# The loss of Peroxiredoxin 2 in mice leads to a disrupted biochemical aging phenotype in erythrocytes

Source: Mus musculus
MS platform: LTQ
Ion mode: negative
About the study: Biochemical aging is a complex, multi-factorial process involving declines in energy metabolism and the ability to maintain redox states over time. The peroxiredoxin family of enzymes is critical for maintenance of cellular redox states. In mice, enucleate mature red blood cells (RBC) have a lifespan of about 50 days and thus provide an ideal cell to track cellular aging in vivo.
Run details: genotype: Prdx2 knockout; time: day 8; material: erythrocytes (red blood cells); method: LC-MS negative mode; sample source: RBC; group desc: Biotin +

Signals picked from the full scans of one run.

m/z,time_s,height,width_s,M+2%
894.1,359,3.9e3,3,-
639.4,359,3.7e3,5,-
454.5,359,3.3e3,3,-
418.4,359,9.4e3,15,-
642.7,359,7.1e3,1,-
382.4,359,6.7e3,3,-
439.4,359,6.5e3,5,-
371.6,359,6.0e3,2,-
238.3,359,5.2e3,7,-
889.6,359,5.1e3,7,-
701.7,359,4.7e3,12,-
212.2,360,1.2e4,12,-
636.7,360,1.1e4,9,-
174.1,360,7.9e3,15,-
421.2,360,7.8e3,6,-
805.5,360,7.2e3,6,-
676.2,360,5.3e3,3,-
595.5,360,5.2e3,15,-
140.1,360,4.9e3,4,-
641.9,360,4.9e3,6,-
305.3,360,4.7e3,16,-
266.4,360,4.6e3,9,-
616.6,360,4.0e3,5,-
218.2,360,3.9e3,3,-
766.2,360,1.4e4,6,-
197.4,360,1.0e4,7,-
111.1,360,8.0e3,7,-
901.4,360,7.4e3,3,-
907.4,360,6.8e3,4,-
664.6,360,6.3e3,16,-
574.6,360,6.3e3,4,-
726.5,360,4.3e3,4,-
771.7,360,4.2e3,3,-
424.5,360,3.9e3,8,-
593.5,360,3.2e3,3,-
148.2,360,1.3e4,50,-
506.2,360,1.2e4,6,-
872.9,360,1.2e4,3,-
217.1,360,5.1e3,8,-
609.9,360,4.8e3,6,-
416.3,360,4.4e3,6,-
182.2,361,1.3e4,11,-
499.7,361,1.3e4,2,-
313.3,361,1.2e4,6,-
314.3,361,9.2e3,4,-
793.6,361,9.0e3,4,-
708.7,361,6.7e3,5,-
355.3,361,6.6e3,2,-
540.4,361,6.3e3,2,-
350.9,361,4.9e3,4,-
639.8,361,4.9e3,3,-
694.1,361,4.7e3,4,-
462.6,361,4.5e3,5,-
336.4,361,2.6e3,9,-
401.0,361,1.3e4,4,-
541.2,361,1.3e4,4,-
763.5,361,9.1e3,11,-
807.7,361,7.3e3,4,-
638.7,361,7.3e3,1,-
265.3,361,7.2e3,4,-
520.5,361,6.9e3,4,-
882.1,361,6.6e3,13,-
870.4,361,6.5e3,3,-
700.6,361,6.1e3,2,-
443.8,361,5.9e3,6,-
360.4,361,5.4e3,5,-
512.4,361,5.1e3,4,-
276.3,361,4.8e3,4,-
828.4,361,4.7e3,6,-
376.1,361,4.7e3,2,-
449.5,361,4.1e3,4,-
538.5,361,3.9e3,4,-
680.6,361,3.8e3,5,-
705.5,361,3.7e3,7,-
486.0,361,3.5e3,2,-
806.4,362,1.4e4,4,-
555.6,362,1.3e4,5,-
420.5,362,1.2e4,2,-
477.4,362,7.5e3,18,-
393.2,362,6.8e3,9,-
609.4,362,6.5e3,3,-
260.1,362,4.5e3,9,-
676.9,362,4.4e3,3,-
489.4,362,4.4e3,4,-
306.4,362,3.4e3,4,-
494.7,362,3.0e3,2,-
872.2,362,1.2e4,11,-
180.1,362,8.7e3,24,-
413.0,362,8.5e3,6,-
608.6,362,5.9e3,3,-
441.5,362,5.3e3,2,-
866.1,362,1.3e4,14,-
719.6,362,1.1e4,33,-
372.3,362,1.1e4,4,-
881.0,362,9.6e3,7,-
400.2,362,9.5e3,5,-
603.8,362,7.5e3,1,-
310.5,362,6.4e3,5,-
118.2,362,6.3e3,7,-
223.2,362,6.0e3,9,-
